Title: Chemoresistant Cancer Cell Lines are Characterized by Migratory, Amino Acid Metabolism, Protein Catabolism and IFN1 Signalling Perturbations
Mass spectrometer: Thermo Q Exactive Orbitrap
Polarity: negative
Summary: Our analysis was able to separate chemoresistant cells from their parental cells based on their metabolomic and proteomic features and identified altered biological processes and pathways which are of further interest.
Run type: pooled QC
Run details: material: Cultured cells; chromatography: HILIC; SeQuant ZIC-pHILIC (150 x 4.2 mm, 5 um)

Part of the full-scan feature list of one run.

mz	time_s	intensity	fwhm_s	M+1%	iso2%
308.898	976	3.5e6	18	-	-
458.825	976	3.3e6	15	-	-
407.864	976	2.2e6	12	-	-
472.820	976	2.1e6	10	-	-
354.882	976	2.1e6	14	-	-
406.848	976	1.8e6	10	-	-
577.802	976	1.7e6	13	-	-
220.918	976	1.6e6	17	-	-
405.843	976	1.3e6	10	-	-
385.869	976	1.3e6	12	-	-
238.910	976	9.1e5	12	-	-
324.384	976	7.8e5	7	51	-
531.815	976	7.6e5	11	-	-
1024.622	976	7.2e5	5	-	-
494.802	976	6.8e5	10	-	-
344.875	976	6.8e5	6	-	-
776.715	976	6.1e5	8	-	-
419.357	976	5.6e5	9	83	-
498.846	976	5.6e5	14	-	-
522.847	976	5.4e5	8	-	-
606.781	976	5.0e5	11	-	-
322.866	976	4.2e5	15	-	-
467.844	976	3.9e5	11	-	-
456.852	976	3.9e5	5	-	-
396.858	977	3.6e6	15	12	-
136.962	977	2.6e6	20	-	-
319.876	977	1.9e6	9	-	-
260.892	977	1.9e6	11	-	-
988.646	977	1.7e6	15	-	-
500.816	977	1.3e6	10	-	-
198.936	977	1.2e6	14	-	-
694.756	977	9.4e5	9	-	-
533.838	977	9.2e5	12	-	-
575.830	977	8.0e5	6	-	-
556.804	977	7.6e5	12	-	-
388.838	977	5.6e5	15	-	-
228.969	977	5.4e5	4	-	-
340.876	977	5.1e5	8	-	-
330.900	977	4.5e5	8	-	-
615.799	977	4.1e5	6	-	-
381.863	977	4.1e5	6	-	-
619.792	977	4.0e5	6	-	-
714.755	978	8.0e5	5	-	-
238.929	978	7.0e5	15	-	-
513.828	978	1.9e6	12	-	-
437.847	978	7.5e5	10	-	-
378.924	978	6.1e5	9	-	-
377.866	978	5.3e5	14	-	-
188.953	978	4.6e5	6	-	-
512.811	978	4.2e5	10	-	-
248.894	978	3.9e5	10	-	-
206.988	980	1.0e6	10	-	-
259.022	980	5.6e5	15	-	-
140.984	980	4.0e5	22	-	-
166.996	981	1.8e6	11	-	-
101.024	981	1.2e6	13	-	-
272.960	981	9.1e5	12	-	-
312.952	982	8.0e5	13	-	-
166.964	982	4.9e5	10	-	-
418.916	982	4.7e5	6	-	-
270.900	982	4.6e5	12	-	-
124.971	983	4.1e5	26	-	-
94.980	984	2.6e6	56	-	-
484.885	984	4.4e5	9	-	-
652.789	985	4.8e5	9	-	-
168.990	991	5.0e5	12	-	-
138.860	994	1.8e6	55	-	-
301.767	994	7.5e5	73	-	-
216.830	995	2.5e6	186	-	-
401.663	995	9.5e5	101	-	-
330.913	995	5.7e5	8	-	-
405.659	995	5.4e5	94	-	-
136.985	996	6.5e5	15	-	-
399.665	996	4.7e5	80	-	-
350.910	996	3.9e5	14	-	-
472.888	997	5.2e5	11	-	-
238.978	997	3.9e5	12	-	-
194.988	998	2.9e6	11	-	-
133.003	998	1.6e6	11	-	-
300.952	998	1.1e6	11	-	-
133.028	998	1.0e6	9	-	-
132.997	998	9.0e5	15	-	-
366.924	998	5.6e5	10	-	-
383.896	998	5.3e5	12	-	-
420.956	998	4.9e5	14	-	-
436.876	998	4.2e5	10	-	-
260.960	998	2.1e6	11	-	-
630.992	998	9.9e5	15	-	-
671.011	998	6.6e5	15	-	-
409.965	998	4.4e5	16	-	-
609.010	999	1.8e6	14	21	-
230.912	999	1.4e6	11	-	-
232.910	999	1.0e6	11	-	-
216.996	999	5.7e5	11	-	-
649.003	999	4.7e5	16	-	-
378.966	999	4.6e5	8	-	-
321.843	999	4.0e5	8	-	-
94.980	1001	2.8e6	9	-	-
282.020	1001	2.4e6	12	17	-
714.975	1001	6.1e5	11	-	-
133.000	1001	5.6e5	7	-	-
289.115	1002	7.2e5	11	-	-
203.067	1002	3.9e5	14	-	-
260.023	1003	9.5e5	16	-	-
133.034	1005	4.6e5	6	-	-
316.726	1007	2.0e6	101	-	-
116.071	1007	1.1e6	181	-	-
328.058	1009	5.5e5	64	-	-
318.724	1009	4.6e5	44	-	-
227.793	1009	3.3e6	199	-	-
310.733	1009	3.0e6	196	-	-
303.765	1009	1.2e6	91	-	-
403.661	1009	9.3e5	103	-	-
305.763	1009	7.4e5	58	-	-
402.994	1012	4.8e5	17	-	-
283.034	1014	6.0e5	11	-	-
300.984	1015	1.1e6	15	-	-
302.980	1015	7.1e5	14	-	-
272.000	1015	6.9e5	16	-	-
349.006	1015	4.9e5	13	-	-
243.042	1016	2.2e6	14	-	-
304.979	1017	5.0e5	13	-	-
275.088	1020	5.5e5	12	-	-
259.022	1020	2.1e6	14	-	-
189.051	1022	1.2e6	14	7	-
527.964	1026	7.1e5	37	-	-
165.019	1026	3.9e5	16	-	-
505.987	1027	3.1e6	47	-	-
347.047	1029	8.6e5	11	-	-
151.038	1030	3.6e6	13	14	-
325.065	1030	2.9e6	13	15	-
128.035	1030	5.0e5	33	-	-
440.132	1031	1.8e6	15	21	-
253.958	1031	5.6e5	27	-	-
506.990	1031	4.7e5	43	-	-
146.046	1031	4.4e5	14	-	-
487.305	1032	9.9e5	39	29	-
130.033	1032	5.0e5	12	-	-
263.038	1033	2.5e6	13	9	-
299.014	1033	5.9e5	12	-	-
219.562	1034	1.1e6	16	22	-
241.030	1034	8.0e5	12	-	-
359.119	1035	2.7e6	10	16	4
245.027	1035	5.0e5	10	-	-
695.039	1035	4.6e5	13	39	-
277.032	1035	4.4e5	10	-	-
201.038	1036	2.2e6	12	9	-
215.032	1036	2.1e6	11	10	34
161.045	1036	1.1e6	13	-	-
251.960	1036	6.8e5	33	-	-
219.048	1036	5.3e5	12	-	-
242.051	1036	4.6e5	13	-	-
740.497	1036	3.9e5	49	-	-
655.107	1037	4.9e5	11	-	-
338.023	1037	3.9e5	11	28	-
673.057	1038	2.7e6	16	47	68
306.076	1038	2.2e6	87	13	4
633.125	1038	1.9e6	14	31	15
154.062	1038	1.8e6	19	-	-
336.025	1038	7.0e5	14	65	-
614.143	1038	5.0e5	13	-	-
677.051	1039	1.3e6	14	-	-
672.057	1039	7.8e5	16	-	-
739.496	1039	5.8e5	213	-	-
337.024	1040	5.8e5	13	-	-
175.036	1041	1.8e6	11	-	-
338.066	1041	6.9e5	12	-	-
279.012	1041	5.1e5	15	-	-
132.030	1041	6.7e5	10	-	-
649.099	1041	6.2e5	14	-	-
514.326	1042	8.7e5	45	-	-
371.538	1042	6.6e5	17	31	-
94.980	1043	2.4e6	11	-	-
96.969	1044	3.7e6	16	-	-
100.985	1044	3.7e6	15	-	-
744.083	1044	6.4e5	17	32	-
184.985	1050	8.0e5	22	-	-
204.913	1054	1.3e6	22	-	-
162.960	1054	5.7e5	5	-	-
244.905	1054	4.4e5	4	-	-
260.880	1055	4.5e5	18	-	-
94.980	1056	2.3e6	9	-	-
241.012	1056	3.9e5	10	-	-
543.943	1064	4.9e5	69	-	-
200.942	1068	8.8e5	79	-	-
138.941	1069	1.5e6	80	-	-
182.931	1071	1.7e6	80	-	-
96.969	1072	2.4e6	59	-	-
94.980	1073	2.3e6	6	-	-
153.067	1075	1.4e6	160	-	-
196.925	1075	5.7e5	68	-	-
94.980	1076	2.1e6	5	-	-
247.057	1078	6.8e5	12	-	-
261.072	1078	4.3e5	13	-	-
320.843	1079	1.2e6	64	-	-
222.885	1079	6.5e5	68	-	-
272.838	1080	7.7e5	56	-	-
196.866	1082	1.3e6	216	-	-
97.984	1082	5.2e5	14	-	-
276.853	1084	1.1e6	61	-	-
119.001	1084	6.5e5	26	-	-
282.887	1085	5.8e5	66	-	-
520.755	1085	4.8e5	56	-	-
358.799	1089	9.7e5	59	-	-
190.892	1090	6.5e5	66	-	-
420.799	1091	9.0e5	52	-	-
674.641	1091	6.0e5	32	36	54
262.903	1092	1.0e6	55	-	-
538.727	1092	8.5e5	45	-	-
177.931	1093	1.6e6	55	-	-
256.870	1093	4.7e5	38	-	-
360.861	1094	1.6e6	48	-	-
161.952	1094	1.1e6	60	-	-
636.685	1094	1.0e6	39	-	-
598.730	1094	8.9e5	40	-	-
172.926	1094	5.6e5	53	-	-
736.642	1094	4.9e5	46	-	-
600.728	1094	4.9e5	40	-	-
292.827	1094	3.1e6	46	4	32
94.980	1094	2.1e6	13	-	-
162.953	1094	6.0e5	60	-	-
338.815	1095	2.2e6	46	5	13
536.729	1095	1.8e6	42	16	-
376.771	1095	1.1e6	46	-	-
134.925	1095	4.7e5	65	-	-
514.683	1095	4.1e5	35	-	-
200.903	1096	2.0e6	57	-	-
300.859	1096	1.5e6	48	-	-
400.815	1096	1.3e6	47	-	-
474.728	1096	8.9e5	42	-	-
119.001	1096	6.9e5	36	-	-
574.684	1096	5.1e5	34	-	-
254.872	1097	2.0e6	48	-	-
498.773	1097	1.6e6	43	-	-
141.973	1097	1.1e6	61	-	-
218.913	1097	5.7e5	52	-	-
382.843	1097	4.4e5	67	-	-
130.087	1098	2.3e6	256	-	-
430.738	1098	1.1e6	40	-	-
638.683	1098	5.4e5	43	-	-
362.860	1098	4.4e5	46	-	-
374.772	1099	2.9e6	44	-	-
156.913	1099	1.0e6	49	-	-
512.683	1099	7.2e5	39	-	-
476.726	1099	5.2e5	29	-	-
162.947	1100	2.9e6	68	-	-
438.771	1100	1.7e6	43	-	-
677.495	1101	4.5e5	199	-	-
118.957	1102	2.6e6	80	-	-
242.895	1102	6.3e5	54	-	-
698.686	1102	4.5e5	40	-	-
432.737	1102	4.3e5	42	-	-
107.934	1104	8.4e5	243	-	-
500.772	1104	6.1e5	43	-	-
240.857	1104	4.6e5	36	-	-
199.908	1104	4.1e5	50	-	-
105.936	1105	1.9e6	247	-	-
194.868	1105	1.5e6	203	-	-
206.836	1106	4.2e5	168	-	-
140.979	1109	4.9e5	65	-	-
604.070	1112	5.7e5	14	-	-
94.980	1114	2.0e6	16	-	-
298.760	1117	2.6e6	183	-	-
226.164	1118	4.0e5	175	-	-
96.960	1120	1.5e6	4	-	-
328.931	1124	7.8e5	12	-	-
266.931	1124	6.4e5	13	-	-
228.975	1125	3.6e6	15	10	8
111.008	1126	1.3e6	13	-	-
272.827	1127	3.4e6	13	-	-
383.697	1127	2.3e6	164	-	-
94.980	1127	2.2e6	19	-	-
385.695	1127	1.9e6	181	-	-
185.868	1127	1.7e6	205	-	-
372.783	1127	9.5e5	12	-	-
274.825	1127	8.8e5	12	-	-
387.693	1127	8.3e5	146	-	-
334.828	1127	7.7e5	13	-	-
129.019	1128	3.1e6	11	6	-
256.854	1128	7.8e5	11	-	-
87.008	1128	5.0e5	16	-	-
410.739	1128	4.5e5	12	-	-
225.160	1129	2.4e6	279	-	-
232.883	1129	1.6e6	9	-	-
194.927	1129	1.3e6	9	-	-
308.794	1129	1.0e6	9	-	-
152.926	1129	1.0e6	12	-	-
192.880	1129	9.8e5	11	-	-
136.913	1129	8.9e5	11	-	-
364.898	1129	4.2e5	9	-	-
209.827	1130	1.9e6	193	-	-
234.871	1130	1.2e6	12	-	-
270.838	1130	1.1e6	8	-	-
98.956	1130	9.4e5	10	-	-
118.942	1130	8.2e5	10	-	-
326.943	1130	4.5e5	10	-	-
472.740	1130	4.3e5	14	-	-
328.793	1130	4.0e5	13	-	-
196.916	1131	2.9e6	12	-	-
174.908	1131	8.0e5	11	-	-
96.969	1132	1.6e6	6	-	-
422.087	1134	1.0e6	14	-	-
187.866	1137	1.5e6	200	-	-
304.078	1137	8.3e5	12	-	-
276.799	1137	4.3e5	135	-	-
95.985	1138	3.5e6	6	-	-
95.985	1142	2.9e6	26	3	-
381.699	1145	1.2e6	165	-	-
118.897	1146	1.4e6	167	-	-
94.980	1148	2.1e6	8	-	-
96.969	1148	1.8e6	38	-	-
216.795	1150	5.5e5	75	-	-
96.935	1152	6.1e5	190	-	-
451.328	1156	1.8e6	204	-	-
236.759	1157	2.3e6	72	-	-
238.756	1157	4.7e5	50	-	-
94.980	1157	2.1e6	12	-	-
212.800	1161	6.6e5	60	-	-
214.798	1162	9.3e5	84	-	-
452.331	1163	5.6e5	198	26	-
513.328	1170	1.4e6	205	-	-
96.969	1178	1.7e6	12	-	-
616.981	1179	5.8e5	11	19	9
289.010	1181	5.9e5	12	-	-
487.305	1182	4.1e5	43	-	-
94.980	1186	2.2e6	7	-	-
482.960	1186	4.7e5	90	-	-
94.980	1198	2.0e6	13	-	-
96.969	1198	1.7e6	18	-	-
204.913	1201	4.4e5	34	-	-
96.969	1207	1.7e6	4	-	-
342.044	1212	2.7e6	10	11	-
358.018	1212	8.1e5	9	-	-
381.980	1212	5.2e5	8	-	-
240.051	1213	3.1e6	8	10	-
216.051	1213	2.5e6	7	11	-
284.041	1213	1.5e6	8	15	-
110.025	1213	8.0e5	8	-	-
146.045	1213	6.5e5	8	-	-
703.050	1213	5.7e5	6	30	59
172.061	1213	5.1e5	7	-	-
128.035	1213	4.0e5	13	-	-
417.960	1214	2.3e6	7	13	77
663.112	1214	1.1e6	8	27	-
418.038	1214	1.0e6	8	18	-
111.008	1214	7.0e5	10	-	-
196.061	1214	4.7e5	8	-	-
421.956	1214	4.0e5	7	-	-
364.026	1216	4.5e5	12	-	-
94.980	1226	1.8e6	29	-	-
216.981	1226	5.6e5	17	-	-
96.969	1230	1.8e6	18	-	-
100.985	1230	1.2e6	106	-	-
105.936	1231	1.1e6	52	-	-
96.969	1248	1.9e6	14	-	-
94.980	1249	1.7e6	14	-	-
90.971	1252	4.5e5	53	-	-
94.980	1266	1.9e6	21	-	-
514.327	1267	4.6e5	18	-	-
131.082	1269	3.3e6	12	5	-
90.971	1286	4.2e5	32	-	-
96.969	1296	2.4e6	49	-	-
96.969	1303	2.7e6	7	-	-
105.936	1305	7.6e5	22	-	-
96.969	1309	3.0e6	6	-	-
514.327	1309	4.5e5	23	31	-
513.328	1310	7.8e5	25	-	-
242.996	1310	6.9e5	19	9	-
451.328	1311	1.1e6	23	-	-
265.057	1311	7.1e5	19	11	-
185.090	1312	5.0e5	16	7	-
371.218	1313	8.0e5	28	23	5
244.994	1313	5.0e5	19	11	-
487.305	1313	4.8e5	21	-	-
313.185	1314	4.5e5	17	-	-
94.980	1314	1.8e6	22	-	-
90.971	1319	4.3e5	10	-	-
105.936	1320	7.4e5	10	-	-
96.969	1323	3.2e6	20	-	-
90.971	1323	4.1e5	9	-	-
94.980	1329	1.7e6	8	-	-
105.936	1331	6.6e5	15	-	-
100.985	1332	8.1e5	24	-	-
96.969	1336	3.2e6	19	-	-
90.971	1340	4.0e5	17	-	-
105.936	1346	6.3e5	5	-	-
96.969	1350	3.0e6	5	-	-
100.985	1353	7.5e5	23	-	-
96.969	1370	2.9e6	14	-	-
105.936	1371	6.2e5	8	-	-
100.985	1372	7.6e5	31	-	-
105.936	1379	6.9e5	8	-	-
96.969	1380	2.8e6	9	-	-
174.107	1385	2.3e6	22	8	-
293.063	1385	3.9e5	36	-	-
131.082	1387	2.6e6	22	7	1
174.101	1387	4.5e5	21	-	-
521.326	1387	4.3e5	16	26	-
347.215	1389	1.3e6	19	-	-
195.086	1389	9.2e5	29	8	-
